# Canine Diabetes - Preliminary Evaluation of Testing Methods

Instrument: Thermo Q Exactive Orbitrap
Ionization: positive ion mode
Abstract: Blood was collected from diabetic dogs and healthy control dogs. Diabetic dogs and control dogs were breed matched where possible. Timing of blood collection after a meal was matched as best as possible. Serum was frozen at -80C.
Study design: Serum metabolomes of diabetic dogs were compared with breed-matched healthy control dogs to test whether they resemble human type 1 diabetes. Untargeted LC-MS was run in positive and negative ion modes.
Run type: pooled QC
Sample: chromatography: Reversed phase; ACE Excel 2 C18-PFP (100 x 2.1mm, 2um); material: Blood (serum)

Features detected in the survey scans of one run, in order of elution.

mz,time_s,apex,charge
83.517,598,2.2e5,-
200.164,598,2.1e5,-
79.018,599,2.4e5,-
77.998,599,1.4e5,-
90.507,599,4.2e5,-
94.546,600,2.4e5,-
91.504,600,1.9e5,-
191.104,600,1.4e5,-
82.022,600,6.3e5,-
230.174,600,1.3e5,-
91.504,601,1.7e5,-
79.018,601,2.2e5,-
77.998,601,1.5e5,-
82.537,602,3.6e5,-
83.517,602,2.4e5,-
377.185,602,1.8e5,1
90.507,602,4.6e5,-
73.532,602,1.7e5,-
103.532,602,1.2e5,-
238.177,602,1.0e5,-
216.195,602,1.3e5,-
221.091,602,1.0e5,-
265.081,602,3.2e5,1
157.122,602,1.5e5,-
79.018,603,2.2e5,-
169.122,603,1.9e5,-
73.532,603,1.5e5,-
223.169,603,2.9e5,1
151.111,603,1.5e5,-
162.076,603,3.0e5,-
263.161,603,2.9e5,1
84.064,603,2.7e5,-
349.257,603,1.9e5,1
73.532,603,1.6e5,-
77.998,603,1.3e5,-
83.517,603,2.0e5,-
214.619,603,1.4e5,-
89.008,604,1.4e5,-
91.504,604,1.7e5,-
77.998,605,1.2e5,-
103.031,605,4.6e5,-
83.517,605,2.3e5,-
91.504,605,1.8e5,-
90.507,605,4.5e5,-
95.044,606,3.0e5,-
88.076,606,2.5e5,-
82.019,606,1.5e5,-
89.008,606,1.3e5,-
84.064,606,2.8e5,-
73.532,607,1.7e5,-
89.008,607,1.5e5,-
82.022,607,6.8e5,-
90.507,607,4.8e5,-
82.019,607,1.6e5,-
90.009,608,1.0e5,-
95.044,608,3.0e5,-
162.076,608,2.1e5,-
88.076,609,2.6e5,-
82.022,609,6.4e5,-
92.522,610,3.6e5,-
79.018,610,2.3e5,-
213.146,610,5.5e5,-
191.164,610,3.3e5,1
183.137,610,1.0e5,-
143.106,610,1.6e5,-
90.507,611,4.7e5,-
102.061,611,3.2e5,-
89.008,612,1.7e5,-
90.507,612,5.0e5,-
73.532,612,1.7e5,-
88.509,613,1.4e5,-
92.522,613,3.7e5,-
102.007,613,3.3e5,-
88.076,613,2.5e5,-
73.532,613,1.7e5,-
349.257,614,1.7e5,1
79.018,614,2.3e5,-
83.517,614,2.2e5,-
214.619,614,1.1e5,-
88.509,615,1.0e5,-
83.517,615,2.3e5,-
99.014,615,2.2e5,-
90.507,616,4.9e5,-
193.973,616,2.0e5,-
82.022,616,6.5e5,-
351.201,616,1.2e5,-
82.537,616,3.3e5,-
95.044,616,2.9e5,-
88.076,617,2.7e5,-
83.517,617,2.5e5,-
82.019,617,1.1e5,-
77.998,617,1.4e5,-
90.507,617,5.5e5,-
92.522,617,3.6e5,-
102.006,617,3.1e5,-
73.532,617,1.5e5,-
221.091,617,1.1e5,-
88.076,618,2.7e5,-
102.061,618,3.2e5,-
79.018,618,2.3e5,-
90.008,619,1.0e5,-
90.507,619,5.2e5,-
91.504,619,2.5e5,-
89.008,619,1.5e5,-
500.378,620,2.2e5,1
73.532,620,1.8e5,-
171.138,620,1.4e5,-
227.127,620,1.0e5,-
92.522,621,3.7e5,-
82.022,621,6.3e5,-
95.044,621,2.9e5,-
77.998,621,1.3e5,-
102.006,621,3.2e5,-
88.076,621,2.5e5,-
90.507,622,5.2e5,-
91.504,622,2.5e5,-
84.064,622,3.0e5,-
94.546,622,2.6e5,-
83.517,623,2.1e5,-
427.265,623,1.9e5,1
387.273,623,1.9e5,1
308.242,623,1.5e5,1
82.022,623,6.6e5,-
95.044,623,3.2e5,-
88.509,623,1.0e5,-
291.216,623,2.4e5,1
313.197,623,1.8e5,-
88.076,623,2.6e5,-
89.008,624,1.6e5,-
90.507,625,6.2e5,-
82.022,625,6.1e5,-
90.507,625,5.9e5,-
73.532,625,1.7e5,-
102.141,625,1.2e5,-
102.007,626,3.0e5,-
82.022,626,6.1e5,-
169.075,626,1.5e5,-
199.132,626,1.0e5,-
84.064,626,2.9e5,-
73.532,626,1.5e5,-
83.517,626,2.1e5,-
422.310,627,1.8e5,1
89.008,627,1.4e5,-
405.283,628,6.6e5,1
242.632,628,4.7e5,2
387.273,628,2.5e5,1
79.018,628,2.2e5,-
222.118,628,1.4e5,2
82.022,629,6.6e5,-
155.106,629,2.6e5,-
73.532,629,1.7e5,-
167.575,629,1.0e5,-
90.507,630,6.1e5,-
102.006,630,2.9e5,-
95.044,630,2.8e5,-
124.543,630,2.6e5,-
89.008,630,1.6e5,-
83.517,630,2.1e5,-
79.018,630,1.8e5,-
82.022,630,6.1e5,-
91.504,631,2.5e5,-
92.522,631,3.4e5,-
79.018,632,1.8e5,-
82.022,632,5.7e5,-
102.006,632,2.9e5,-
73.532,632,1.7e5,-
226.179,633,5.5e5,1
266.172,633,3.6e5,1
182.598,633,1.2e5,-
88.076,633,2.6e5,-
83.517,633,2.1e5,-
89.008,633,1.6e5,-
90.507,634,6.1e5,-
79.018,634,2.0e5,-
73.532,634,1.7e5,-
82.022,634,5.4e5,-
82.022,635,5.3e5,-
387.273,635,4.2e5,1
405.283,635,3.9e5,1
422.310,635,2.5e5,1
242.632,635,3.4e5,2
83.517,635,2.0e5,-
222.119,635,1.7e5,2
209.153,637,1.9e5,-
95.044,637,3.0e5,-
82.537,637,2.8e5,-
91.504,637,2.6e5,-
90.507,637,6.3e5,-
102.060,638,3.0e5,-
73.532,638,1.5e5,-
88.509,638,1.0e5,-
90.507,639,6.2e5,-
155.143,639,1.9e5,1
601.188,639,1.0e5,1
83.517,640,2.0e5,-
82.022,640,5.8e5,-
237.086,640,3.8e5,1
82.537,640,2.7e5,-
214.179,640,1.8e5,-
91.504,641,2.8e5,-
99.014,641,1.9e5,-
89.008,641,1.8e5,-
82.537,642,3.2e5,-
83.517,642,2.0e5,-
90.507,642,7.6e5,-
210.185,642,4.0e5,1
88.076,642,2.6e5,-
79.018,642,2.2e5,-
89.008,642,1.6e5,-
236.161,643,2.1e5,-
232.190,643,1.0e5,-
558.420,643,2.1e5,-
102.006,644,3.0e5,-
88.076,644,2.5e5,-
83.517,644,2.2e5,-
89.008,644,2.0e5,-
227.163,645,1.3e5,-
82.537,645,2.8e5,-
82.022,645,6.2e5,-
73.532,645,1.5e5,-
82.537,646,2.9e5,-
99.014,646,1.6e5,-
90.507,646,7.7e5,-
102.061,646,3.2e5,-
89.008,646,2.0e5,-
83.517,647,2.2e5,-
73.532,647,1.6e5,-
90.507,647,7.9e5,-
95.044,647,2.9e5,-
82.537,647,2.9e5,-
89.008,647,2.0e5,-
102.007,647,2.9e5,-
82.019,648,1.2e5,-
82.019,649,1.2e5,-
88.509,649,1.0e5,-
79.018,649,1.9e5,-
82.022,650,5.5e5,-
73.532,650,1.7e5,-
83.517,650,2.1e5,-
89.008,650,2.2e5,-
73.531,651,1.5e5,-
90.507,651,7.6e5,-
88.076,651,2.6e5,-
427.265,651,1.4e5,1
317.148,652,2.1e5,1
86.096,652,7.3e5,1
352.153,652,3.6e5,1
157.554,652,3.2e5,-
139.079,652,1.5e5,-
171.588,652,1.5e5,-
261.086,652,1.4e5,-
357.132,652,1.3e5,-
131.083,652,1.0e5,-
215.578,652,7.9e5,2
199.107,652,7.8e5,1
90.507,652,6.9e5,-
147.569,652,6.1e5,-
276.117,652,4.6e5,1
127.056,652,4.4e5,-
507.264,652,4.0e5,1
106.041,652,3.5e5,-
311.126,652,3.0e5,1
193.583,652,2.3e5,2
83.517,652,1.9e5,-
370.126,652,1.7e5,-
115.046,652,1.7e5,-
501.247,652,1.5e5,1
127.571,652,1.3e5,-
271.640,652,1.3e5,-
118.566,652,1.2e5,-
98.096,652,1.1e5,-
211.169,652,1.1e5,-
149.051,652,1.0e5,-
296.091,653,3.2e5,1
255.064,653,2.8e5,-
136.062,653,2.7e5,-
243.609,653,2.7e5,2
156.054,653,1.3e5,-
84.064,653,5.6e5,-
134.540,653,2.4e5,-
155.054,653,2.0e5,-
467.094,653,2.5e5,1
202.216,653,1.3e5,-
79.018,653,2.1e5,-
102.007,654,2.9e5,-
88.076,654,2.6e5,-
73.532,654,1.4e5,-
82.022,654,6.1e5,-
82.537,654,3.1e5,-
91.504,654,3.6e5,-
83.517,654,2.5e5,-
82.019,654,1.1e5,-
261.109,655,3.3e5,1
89.008,655,2.2e5,-
79.018,656,2.1e5,-
139.111,656,1.4e5,-
90.507,656,8.2e5,-
205.614,657,8.1e5,2
313.236,657,6.2e5,1
91.504,657,3.6e5,-
235.113,657,1.9e5,2
213.600,657,1.7e5,2
234.113,657,1.1e5,2
163.111,657,1.1e5,-
348.273,657,2.6e5,1
73.532,657,1.4e5,-
88.076,657,2.6e5,-
366.284,658,1.9e5,1
92.522,658,2.9e5,-
82.022,659,5.6e5,-
102.006,659,2.9e5,-
82.537,659,2.9e5,-
371.239,659,1.3e5,-
102.141,659,1.1e5,-
387.273,660,1.4e5,1
327.140,660,1.0e5,-
89.008,661,2.4e5,-
73.532,661,1.5e5,-
82.537,661,2.4e5,-
79.018,661,1.7e5,-
106.029,662,2.0e5,-
261.109,662,6.8e5,1
91.504,662,4.0e5,-
70.012,662,6.8e5,-
239.127,662,1.6e5,1
163.039,663,1.9e5,-
195.065,663,1.1e5,-
222.119,663,3.2e5,-
73.532,663,1.5e5,-
405.284,664,6.1e5,-
295.226,664,6.4e5,1
348.273,664,3.7e5,1
235.113,664,1.9e5,2
213.600,664,1.9e5,2
284.960,664,1.6e5,-
286.957,664,1.5e5,-
327.140,664,1.5e5,-
192.138,664,6.2e5,1
185.116,664,1.7e5,-
195.174,665,2.6e5,1
82.537,665,2.6e5,-
83.517,665,1.9e5,-
406.287,665,1.5e5,-
387.273,665,1.5e5,1
199.169,665,1.7e5,-
177.163,665,1.2e5,-
616.462,665,2.2e5,1
89.008,666,2.4e5,-
131.552,666,1.2e5,-
82.022,666,5.9e5,-
91.504,666,3.9e5,-
95.044,666,2.4e5,-
73.532,666,1.5e5,-
92.522,666,3.0e5,-
102.007,667,3.0e5,-
82.022,667,5.3e5,-
163.111,667,3.1e5,1
89.008,667,2.5e5,-
73.532,668,1.6e5,-
95.044,668,2.8e5,-
91.504,668,3.9e5,-
172.169,668,1.1e5,-
73.532,668,1.4e5,-
102.532,668,6.9e5,-
253.081,668,1.9e5,-
82.022,669,5.0e5,-
83.517,669,2.1e5,-
223.063,669,1.1e5,-
181.040,669,3.3e5,2
73.532,669,1.5e5,-
91.504,670,4.2e5,-
95.044,670,2.8e5,-
79.018,670,1.7e5,-
102.006,670,2.8e5,-
178.034,670,2.8e5,-
157.122,670,2.4e5,1
312.141,670,1.0e5,-
149.521,671,2.7e5,-
89.008,671,2.5e5,-
83.517,671,2.0e5,-
79.018,671,1.8e5,-
73.532,671,1.3e5,-
82.022,671,5.1e5,-
83.517,672,1.9e5,-
155.106,672,2.4e5,-
183.137,672,1.3e5,-
88.076,672,2.7e5,-
82.537,673,2.7e5,-
82.019,673,1.0e5,-
92.522,673,3.2e5,-
99.014,674,1.7e5,-
79.018,674,2.0e5,-
73.532,674,1.4e5,-
89.008,674,2.7e5,-
82.022,675,5.2e5,-
83.517,675,1.9e5,-
73.532,675,1.5e5,-
185.153,675,1.2e5,-
215.164,675,4.2e5,1
197.153,675,1.8e5,1
